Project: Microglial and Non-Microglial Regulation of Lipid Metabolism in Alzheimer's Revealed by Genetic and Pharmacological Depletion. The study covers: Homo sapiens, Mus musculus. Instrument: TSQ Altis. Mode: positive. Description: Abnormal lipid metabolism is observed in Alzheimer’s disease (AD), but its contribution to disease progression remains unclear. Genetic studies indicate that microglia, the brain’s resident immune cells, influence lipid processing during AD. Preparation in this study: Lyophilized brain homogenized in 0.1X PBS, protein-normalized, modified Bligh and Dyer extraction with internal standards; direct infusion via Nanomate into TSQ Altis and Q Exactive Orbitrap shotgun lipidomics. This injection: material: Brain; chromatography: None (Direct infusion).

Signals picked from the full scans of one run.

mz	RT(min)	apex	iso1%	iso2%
500.3	0.02	7.0e5	-	-
627.3	0.06	7.4e5	-	-
513.0	0.06	5.9e5	-	-
552.8	0.08	3.4e5	-	-
626.7	0.09	4.0e5	-	-
579.6	0.10	3.6e5	-	-
515.0	0.12	6.0e5	-	-
726.2	0.12	4.9e5	-	-
592.9	0.12	4.0e5	-	-
878.7	0.12	3.5e5	-	-
507.7	0.12	3.4e5	-	-
595.0	0.13	9.3e5	-	-
578.9	0.13	4.7e5	-	-
576.6	0.13	4.0e5	-	-
684.0	0.14	3.7e5	-	-
871.2	0.14	3.7e5	-	-
690.9	0.14	3.6e5	-	-
581.4	0.15	3.8e5	-	-
582.3	0.15	3.4e5	-	-
580.4	0.15	3.3e5	-	-
691.7	0.16	3.7e5	-	-
635.6	0.16	3.6e5	-	-
902.6	0.17	3.6e5	-	-
558.8	0.18	5.6e5	-	-
555.7	0.18	5.0e5	-	-
561.5	0.18	4.5e5	-	-
594.5	0.19	4.0e5	-	-
718.1	0.19	4.0e5	-	-
671.2	0.19	3.6e5	-	-
557.7	0.19	3.3e5	-	-
536.8	0.20	5.4e5	-	-
516.0	0.20	4.1e5	-	-
597.7	0.20	3.5e5	-	-
862.8	0.20	3.3e5	-	-
660.0	0.20	3.3e5	-	-
851.7	0.22	3.8e5	-	-
625.7	0.23	4.1e5	-	-
590.6	0.23	4.1e5	-	-
641.6	0.23	3.7e5	-	-
933.0	0.23	3.5e5	-	-
586.9	0.24	5.3e5	-	-
595.9	0.24	5.0e5	-	-
553.5	0.24	3.7e5	-	-
895.1	0.24	3.4e5	-	-
941.8	0.24	3.3e5	-	-
579.3	0.25	5.1e5	-	-
828.6	0.25	4.7e5	-	-
987.0	0.25	3.7e5	-	-
873.2	0.25	3.3e5	-	-
627.6	0.26	5.1e5	-	-
556.9	0.26	4.8e5	-	-
869.5	0.26	4.2e5	-	-
880.7	0.26	3.9e5	-	-
954.8	0.26	3.9e5	-	-
653.7	0.26	3.9e5	-	-
718.6	0.26	3.7e5	-	-
980.8	0.26	3.3e5	-	-
834.9	0.27	5.4e5	-	-
670.4	0.27	5.1e5	-	-
822.2	0.27	5.0e5	-	-
630.8	0.27	4.3e5	-	-
984.3	0.27	3.9e5	-	-
648.6	0.28	6.3e5	-	-
678.8	0.28	5.7e5	-	-
700.8	0.28	5.5e5	-	-
961.9	0.28	4.7e5	78	-
637.6	0.28	4.6e5	-	-
942.6	0.28	4.3e5	-	-
950.3	0.28	3.9e5	-	-
867.4	0.28	3.9e5	-	-
968.4	0.28	3.8e5	-	-
698.9	0.28	3.8e5	-	-
683.9	0.28	3.7e5	-	-
729.1	0.28	3.4e5	-	-
827.5	0.28	4.9e5	-	-
914.3	0.28	4.6e5	-	-
604.1	0.28	4.3e5	-	-
893.9	0.28	4.1e5	-	-
960.9	0.28	3.9e5	-	-
829.1	0.28	3.9e5	-	-
890.2	0.28	3.9e5	-	-
953.4	0.28	3.8e5	-	-
600.0	0.28	3.7e5	-	-
515.5	0.28	3.7e5	-	-
906.0	0.28	3.7e5	-	-
981.4	0.28	3.6e5	98	-
971.0	0.28	3.5e5	-	-
909.8	0.28	3.4e5	-	-
937.1	0.28	3.3e5	-	-
760.5	0.29	3.3e6	-	-
714.4	0.29	6.3e5	-	-
657.3	0.29	6.1e5	-	-
943.8	0.29	6.0e5	-	-
880.5	0.29	5.6e5	-	-
787.2	0.29	5.3e5	-	-
717.4	0.29	5.3e5	-	-
870.4	0.29	4.3e5	-	-
957.5	0.29	4.0e5	-	-
621.3	0.29	3.9e5	-	-
719.6	0.29	3.9e5	-	-
887.8	0.29	3.6e5	-	-
853.1	0.29	3.5e5	-	-
687.8	0.30	4.8e5	-	-
588.2	0.30	4.4e5	-	-
897.0	0.30	4.2e5	-	-
553.8	0.30	4.1e5	-	-
851.1	0.30	3.8e5	-	-
985.8	0.30	3.6e5	-	-
664.9	0.30	3.5e5	-	-
746.4	0.31	7.5e5	-	-
569.6	0.31	6.2e5	-	-
554.8	0.31	5.9e5	-	-
638.9	0.31	5.2e5	-	-
556.3	0.31	5.1e5	-	-
600.4	0.31	4.5e5	-	-
658.9	0.31	4.5e5	-	-
636.9	0.31	4.2e5	-	-
642.9	0.31	4.2e5	-	-
674.0	0.31	4.0e5	-	-
713.0	0.31	3.8e5	-	-
983.4	0.31	3.6e5	-	-
887.3	0.31	3.4e5	-	-
610.7	0.31	3.4e5	-	-
685.0	0.31	3.3e5	-	-
602.9	0.32	4.6e5	-	-
921.3	0.32	4.0e5	-	-
877.0	0.32	3.8e5	-	-
544.8	0.32	3.7e5	-	-
877.9	0.32	3.6e5	-	-
997.5	0.32	3.5e5	-	-
711.4	0.33	1.8e6	-	-
596.2	0.33	5.3e5	-	-
627.3	0.33	4.7e5	-	-
967.0	0.33	4.2e5	-	-
896.1	0.33	3.9e5	-	-
707.3	0.33	3.8e5	-	-
572.7	0.33	3.8e5	-	-
620.9	0.33	3.7e5	-	-
934.9	0.33	3.6e5	-	-
612.4	0.33	3.6e5	-	-
998.5	0.33	3.6e5	-	-
629.0	0.33	3.5e5	-	-
585.9	0.33	3.5e5	-	-
919.6	0.33	3.5e5	-	-
952.5	0.33	3.4e5	-	-
641.5	0.33	6.3e5	-	-
810.1	0.33	5.2e5	-	-
749.7	0.33	5.0e5	-	-
876.4	0.33	4.6e5	-	-
604.7	0.33	4.2e5	-	-
908.4	0.33	3.7e5	-	-
869.1	0.33	3.6e5	-	-
673.1	0.33	3.6e5	-	-
993.9	0.33	3.5e5	96	-
834.6	0.34	6.9e5	-	-
510.5	0.34	6.4e5	-	-
978.5	0.34	5.3e5	-	-
716.9	0.34	4.1e5	-	-
602.0	0.34	4.1e5	-	-
975.0	0.34	3.9e5	-	-
899.8	0.34	3.5e5	-	-
985.4	0.34	3.4e5	-	-
559.3	0.35	5.8e5	-	-
637.2	0.35	5.4e5	-	-
824.7	0.35	4.5e5	67	-
726.2	0.35	4.4e5	-	-
613.0	0.35	4.4e5	-	-
721.3	0.35	4.3e5	-	-
597.9	0.35	4.2e5	-	-
932.6	0.35	4.2e5	-	-
667.3	0.35	4.1e5	-	-
845.9	0.35	4.1e5	-	-
709.1	0.35	4.1e5	-	-
954.1	0.35	4.0e5	-	-
571.0	0.35	4.0e5	-	-
888.6	0.35	3.7e5	-	-
981.6	0.35	3.6e5	-	-
867.9	0.35	3.5e5	-	-
555.9	0.36	4.7e5	-	-
894.5	0.36	4.6e5	-	-
668.2	0.36	4.6e5	-	-
879.9	0.36	4.3e5	-	-
732.1	0.36	4.2e5	-	-
687.0	0.36	4.1e5	-	-
603.8	0.36	3.8e5	-	-
733.8	0.36	3.7e5	-	-
558.3	0.36	3.6e5	-	-
727.2	0.36	3.4e5	-	-
552.5	0.36	3.3e5	-	-
674.4	0.37	2.0e6	63	-
610.2	0.37	4.7e5	-	-
881.3	0.37	4.1e5	-	-
962.9	0.37	3.9e5	-	-
889.6	0.37	3.7e5	-	-
691.6	0.37	3.3e5	-	-
622.6	0.37	3.3e5	-	-
758.7	0.38	6.4e5	-	-
967.7	0.38	4.9e5	-	-
586.6	0.38	4.1e5	-	-
949.2	0.38	3.9e5	-	-
873.3	0.38	3.9e5	-	-
986.6	0.38	3.6e5	83	-
937.8	0.38	3.6e5	-	-
825.4	0.38	5.5e5	-	-
752.8	0.38	5.4e5	-	-
902.9	0.38	4.8e5	-	-
508.4	0.38	4.6e5	-	-
811.1	0.38	4.1e5	-	-
728.2	0.38	3.8e5	-	-
928.1	0.38	3.7e5	-	-
871.2	0.38	3.6e5	-	-
920.5	0.38	3.6e5	-	-
958.6	0.38	3.6e5	-	-
882.9	0.38	3.6e5	-	-
885.3	0.38	3.5e5	-	-
918.4	0.38	3.3e5	-	-
646.0	0.38	3.3e5	-	-
979.0	0.38	3.3e5	-	-
594.3	0.39	5.1e5	-	-
868.4	0.39	4.4e5	-	-
663.0	0.39	4.4e5	-	-
928.7	0.39	4.3e5	-	-
641.9	0.39	3.9e5	-	-
856.2	0.39	3.9e5	-	-
729.8	0.39	3.7e5	-	-
599.8	0.39	3.3e5	-	-
685.7	0.39	3.3e5	-	-
647.7	0.40	5.2e5	-	-
746.0	0.40	4.8e5	-	-
613.7	0.40	4.7e5	-	-
828.4	0.40	4.6e5	-	-
843.9	0.40	4.3e5	-	-
862.3	0.40	4.2e5	-	-
728.6	0.40	3.9e5	-	-
970.6	0.40	3.7e5	92	-
592.5	0.40	3.7e5	-	-
644.1	0.40	3.5e5	-	-
954.5	0.40	3.4e5	-	-
875.1	0.40	3.4e5	-	-
779.7	0.41	1.3e6	-	-
752.2	0.41	5.7e5	-	-
904.3	0.41	5.1e5	75	-
826.4	0.41	4.8e5	-	-
917.9	0.41	3.8e5	-	-
980.8	0.41	3.6e5	-	-
975.9	0.41	3.5e5	-	-
761.5	0.42	1.5e6	-	-
732.9	0.42	4.6e5	-	-
852.2	0.42	4.0e5	-	-
829.1	0.42	3.9e5	-	-
995.5	0.42	3.6e5	-	-
631.1	0.42	3.5e5	-	-
690.1	0.42	3.3e5	-	-
914.0	0.43	4.3e5	-	-
709.9	0.43	4.1e5	-	-
672.4	0.43	3.8e5	-	-
585.1	0.43	3.8e5	-	-
873.6	0.43	3.6e5	-	-
909.3	0.43	3.6e5	-	-
999.4	0.43	3.5e5	-	-
576.3	0.44	6.2e5	-	-
580.9	0.44	4.4e5	-	-
922.5	0.44	4.1e5	-	-
593.0	0.44	4.0e5	-	-
618.9	0.44	3.9e5	-	-
943.2	0.44	3.7e5	-	-
886.1	0.44	3.6e5	88	-
619.7	0.44	3.5e5	-	-
877.5	0.44	3.4e5	-	-
760.5	0.44	2.6e6	-	-
705.5	0.44	9.6e5	58	-
915.5	0.44	5.1e5	-	-
640.0	0.44	4.7e5	-	-
910.4	0.44	4.5e5	-	-
601.7	0.44	4.5e5	-	-
591.9	0.44	4.2e5	-	-
773.3	0.44	4.2e5	-	-
620.4	0.44	3.8e5	-	-
966.5	0.44	3.6e5	-	-
631.5	0.45	9.8e5	-	-
629.4	0.45	6.9e5	-	-
636.2	0.45	5.5e5	-	-
630.6	0.45	4.6e5	-	-
880.9	0.45	3.9e5	-	-
518.2	0.45	3.6e5	-	-
577.9	0.45	3.5e5	-	-
581.7	0.45	3.5e5	-	-
568.7	0.45	3.5e5	-	-
541.4	0.45	3.4e5	-	-
748.8	0.46	5.1e5	-	-
556.3	0.46	4.7e5	-	-
837.4	0.46	4.1e5	-	-
867.5	0.46	4.0e5	-	-
881.7	0.46	3.9e5	-	-
621.6	0.46	3.8e5	-	-
673.5	0.46	3.7e5	-	-
540.0	0.46	3.4e5	-	-
575.0	0.47	7.4e5	-	-
604.2	0.47	3.7e5	-	-
708.0	0.47	3.3e5	-	-
537.0	0.48	6.0e5	-	-
638.3	0.48	4.7e5	-	-
532.7	0.48	4.3e5	-	-
921.6	0.48	3.9e5	-	-
989.4	0.48	3.9e5	88	-
760.7	0.49	1.1e6	-	-
595.0	0.49	9.3e5	59	-
597.4	0.49	5.4e5	-	-
648.3	0.49	5.1e5	-	-
677.6	0.49	5.1e5	-	-
982.7	0.49	4.5e5	-	-
511.3	0.49	4.1e5	-	-
642.1	0.49	4.0e5	-	-
555.3	0.49	3.9e5	-	-
977.5	0.49	3.7e5	-	-
928.5	0.49	3.4e5	-	-
684.4	0.49	5.5e5	-	-
727.5	0.49	4.4e5	-	-
857.7	0.49	3.6e5	-	-
590.8	0.49	3.5e5	-	-
584.3	0.49	3.5e5	-	-
716.0	0.49	3.5e5	-	-
975.5	0.49	3.3e5	95	-
510.8	0.50	5.7e5	-	-
637.4	0.50	5.1e5	-	-
641.2	0.50	5.1e5	-	-
660.3	0.50	5.1e5	-	-
830.8	0.50	5.0e5	-	-
630.3	0.50	4.2e5	-	-
663.4	0.50	3.8e5	-	-
891.5	0.50	3.6e5	-	-
582.7	0.50	3.6e5	-	-
908.4	0.50	3.4e5	-	-
747.3	0.51	5.6e5	-	-
801.6	0.51	5.0e5	-	-
763.8	0.51	4.4e5	-	-
751.3	0.51	4.4e5	-	-
881.5	0.51	4.3e5	-	-
883.4	0.51	3.4e5	-	-
588.3	0.52	5.0e5	-	-
587.3	0.52	5.0e5	-	-
584.9	0.52	4.6e5	-	-
634.2	0.52	4.3e5	-	-
966.5	0.52	4.1e5	-	-
603.4	0.52	4.0e5	-	-
640.9	0.52	3.9e5	-	-
861.0	0.52	3.9e5	-	-
591.3	0.52	3.9e5	-	-
639.9	0.52	3.8e5	-	-
829.9	0.52	3.8e5	-	-
933.4	0.52	3.7e5	-	-
642.4	0.52	3.6e5	-	-
979.7	0.52	3.4e5	-	-
645.1	0.52	3.4e5	-	-
552.2	0.52	3.4e5	-	-
875.8	0.52	3.4e5	-	-
728.2	0.52	3.3e5	-	-
627.5	0.53	5.2e5	-	-
833.0	0.53	5.1e5	-	-
525.8	0.53	4.8e5	-	-
626.5	0.53	4.2e5	-	-
535.1	0.53	4.0e5	-	-
526.7	0.53	3.7e5	-	-
624.5	0.53	3.5e5	-	-
504.1	0.53	3.5e5	-	-
643.0	0.53	3.5e5	-	-
690.2	0.53	3.5e5	-	-
705.1	0.54	6.4e5	-	-
944.9	0.54	5.7e5	-	-
647.0	0.54	5.2e5	-	-
699.1	0.54	4.9e5	-	-
553.1	0.54	4.8e5	-	-
595.9	0.54	4.6e5	-	-
876.6	0.54	3.8e5	-	-
810.5	0.54	1.9e6	-	-
550.9	0.54	4.7e5	-	-
972.3	0.54	4.6e5	-	-
597.0	0.54	4.1e5	-	-
634.8	0.54	3.6e5	-	-
858.1	0.54	3.4e5	-	-
724.2	0.55	6.7e5	-	-
570.6	0.55	6.0e5	-	-
518.9	0.55	5.8e5	-	-
961.6	0.55	4.9e5	-	-
635.4	0.55	4.3e5	-	-
650.2	0.55	4.1e5	-	-
912.5	0.55	4.1e5	-	-
666.0	0.55	4.0e5	-	-
593.8	0.55	4.0e5	-	-
937.3	0.55	3.8e5	-	-
627.0	0.55	3.8e5	-	-
834.3	0.56	5.0e5	68	-
996.5	0.56	4.9e5	-	-
533.1	0.56	4.5e5	-	-
599.1	0.56	4.5e5	-	-
580.2	0.56	4.4e5	-	-
665.2	0.56	4.2e5	-	-
879.6	0.56	3.7e5	-	-
728.6	0.56	3.4e5	-	-
974.5	0.56	3.4e5	-	-
